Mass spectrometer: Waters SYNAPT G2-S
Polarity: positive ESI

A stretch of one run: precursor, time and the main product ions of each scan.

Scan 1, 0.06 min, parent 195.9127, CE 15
110.8645:75 111.8938:34 113.9640:55 119.0443:36 121.1563:64 130.9979:48 136.9239:43 136.9337:43 138.9638:100 155.1180:45 156.9621:45 165.0708:59 174.1849:57 190.9335:32

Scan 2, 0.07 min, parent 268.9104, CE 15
55.9368:96 68.0508:37 97.9634:100 105.9588:45 107.9614:35 133.9042:73 136.9416:31 138.9053:46 145.8810:59 149.9056:43 160.1144:31 165.9281:35 167.9105:52 167.9188:57 171.8643:31 180.0383:47 186.9126:47 189.8874:33 192.8727:35 193.8724:37 197.8302:41 209.8960:31 210.8769:37 210.8852:87 217.0258:45 228.8855:37 229.8840:43 243.8040:59

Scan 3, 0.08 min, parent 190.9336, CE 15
104.9615:29 105.0720:35 113.9611:67 116.9318:29 130.9076:45 132.9041:31 134.8374:70 150.9078:26 150.9118:100 176.0612:41

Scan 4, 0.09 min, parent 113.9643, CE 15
82.7005:84 108.2727:100

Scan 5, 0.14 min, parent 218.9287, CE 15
83.9652:17 96.9617:31 128.0599:25 129.9086:13 132.9013:13 133.9114:100 133.9176:15 136.9235:45 142.9304:13 146.9595:18 155.9326:27 157.8749:13 188.9322:17 190.0674:49 190.9361:13 192.9489:21 193.0093:29

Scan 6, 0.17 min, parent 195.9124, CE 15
79.9036:52 118.9222:88 118.9812:52 120.9543:44 125.9369:79 136.9258:38 138.9473:69 143.8580:83 156.9565:57 159.0776:55 160.8643:36 164.9934:43 167.0874:50 167.9171:60 170.1380:90 175.1800:62 189.0357:33 192.8969:100

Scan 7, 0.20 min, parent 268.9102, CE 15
112.9011:19 128.8742:16 128.8935:29 133.1031:19 139.8858:21 140.8776:18 140.9554:19 150.9164:19 155.8574:16 166.9347:25 167.8706:40 167.9194:19 167.9330:21 171.8554:17 187.8791:14 192.8719:58 200.8574:15 206.1581:16 210.8759:34 210.8820:100 212.8772:27 212.9479:46 213.1227:50 220.8881:16 228.8962:22 231.8708:22 235.8905:35 236.8495:19

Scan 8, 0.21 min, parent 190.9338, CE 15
107.0493:27 108.0318:100 132.9053:95 134.8938:32 148.0581:31 151.9179:25 152.8997:20 168.9182:17 168.9251:21

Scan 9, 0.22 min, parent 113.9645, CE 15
72.9379:100

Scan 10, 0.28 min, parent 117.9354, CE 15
102.0910:100

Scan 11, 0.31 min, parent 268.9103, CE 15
63.0044:34 87.0676:26 129.0686:39 130.0560:27 132.9028:29 133.0654:23 138.8951:34 141.1059:24 149.9097:28 156.8909:30 178.8708:41 180.9225:25 185.9100:27 186.8838:27 188.9164:24 191.9033:24 209.8725:35 210.8802:100 210.8845:43 212.2584:23 213.8535:38 213.8812:30 214.7525:25 226.2630:60 228.8934:70 230.9030:36 243.1995:30 254.8635:25

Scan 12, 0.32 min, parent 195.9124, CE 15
105.0697:79 119.0822:58 125.0969:58 134.8906:72 138.9541:77 156.8861:100 187.2295:62 189.8849:58
